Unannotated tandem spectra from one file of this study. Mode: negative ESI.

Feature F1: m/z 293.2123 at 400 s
strong (>30%): 293.2125
medium (5-30%): 71.0500

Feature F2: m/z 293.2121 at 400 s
strong (>30%): 96.9601
medium (5-30%): 71.0500 293.2126

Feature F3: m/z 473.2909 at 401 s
strong (>30%): 473.2902
medium (5-30%): 429.3015

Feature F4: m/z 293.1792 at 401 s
strong (>30%): 96.9602 293.1794

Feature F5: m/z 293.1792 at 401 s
strong (>30%): 96.9602 293.1794

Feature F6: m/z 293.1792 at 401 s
strong (>30%): 96.9601 293.1793

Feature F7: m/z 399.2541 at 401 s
strong (>30%): 399.2540

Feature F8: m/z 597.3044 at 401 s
strong (>30%): 597.3045

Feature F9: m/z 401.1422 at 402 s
strong (>30%): 102.9569 355.2022

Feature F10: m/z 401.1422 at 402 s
strong (>30%): 365.1664

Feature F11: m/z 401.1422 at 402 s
strong (>30%): 369.3011 401.1422
medium (5-30%): 370.3045

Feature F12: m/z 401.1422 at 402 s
strong (>30%): 401.2081 401.3079

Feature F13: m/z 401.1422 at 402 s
strong (>30%): 365.1657

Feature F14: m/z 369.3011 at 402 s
strong (>30%): 369.3012

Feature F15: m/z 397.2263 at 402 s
strong (>30%): 397.2265

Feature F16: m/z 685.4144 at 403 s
strong (>30%): 685.4139
medium (5-30%): 622.4193

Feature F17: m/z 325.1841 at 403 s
strong (>30%): 325.1842
medium (5-30%): 323.1896

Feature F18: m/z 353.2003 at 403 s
strong (>30%): 353.1996
medium (5-30%): 96.9602 321.2075

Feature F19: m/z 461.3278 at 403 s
strong (>30%): 59.0135 461.3249

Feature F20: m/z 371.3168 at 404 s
strong (>30%): 371.3168

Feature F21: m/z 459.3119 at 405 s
strong (>30%): 459.3117

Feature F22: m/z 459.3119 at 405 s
strong (>30%): 459.3157
medium (5-30%): 325.2538 397.3131 415.3288 441.3039

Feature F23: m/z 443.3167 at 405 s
strong (>30%): 443.3166

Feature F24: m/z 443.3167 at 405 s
strong (>30%): 425.3077
medium (5-30%): 369.2784

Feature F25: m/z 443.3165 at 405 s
strong (>30%): 443.3211
medium (5-30%): 425.3086

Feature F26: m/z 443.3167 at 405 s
strong (>30%): 443.3216
medium (5-30%): 425.3094

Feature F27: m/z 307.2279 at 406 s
strong (>30%): 307.2280
medium (5-30%): 289.2173

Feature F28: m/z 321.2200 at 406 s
strong (>30%): 321.2200

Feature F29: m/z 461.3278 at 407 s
strong (>30%): 461.3276

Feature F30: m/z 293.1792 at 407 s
strong (>30%): 96.9601 293.1794

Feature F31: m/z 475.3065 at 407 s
strong (>30%): 475.3075

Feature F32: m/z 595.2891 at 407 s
strong (>30%): 595.2891

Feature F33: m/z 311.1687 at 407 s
strong (>30%): 112.9856 115.9207 116.9285 134.8946
medium (5-30%): 99.9257 100.9336 117.9286 132.8678 135.8947 136.8916 144.9234 153.8685 155.8655 160.9354 174.9560 195.8109 197.8079 257.2122 279.1635 291.1999 307.2278 311.1687
weak (<5%): 84.0089 114.9340 132.9001 134.8651 137.8917 139.0018 150.8895 182.9885 199.8050 265.1479 295.2276 297.2433 301.2383 308.2314

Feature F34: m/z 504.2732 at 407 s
strong (>30%): 279.2331 504.2700
medium (5-30%): 152.9961

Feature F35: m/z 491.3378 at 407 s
strong (>30%): 445.3334

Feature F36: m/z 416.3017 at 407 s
strong (>30%): 416.3015

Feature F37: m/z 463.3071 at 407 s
strong (>30%): 463.3072
medium (5-30%): 59.0135

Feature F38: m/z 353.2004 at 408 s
strong (>30%): 353.2004

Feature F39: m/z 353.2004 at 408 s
strong (>30%): 353.2005
medium (5-30%): 96.9601

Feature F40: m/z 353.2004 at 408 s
strong (>30%): 353.2003
medium (5-30%): 96.9601
weak (<5%): 279.2332
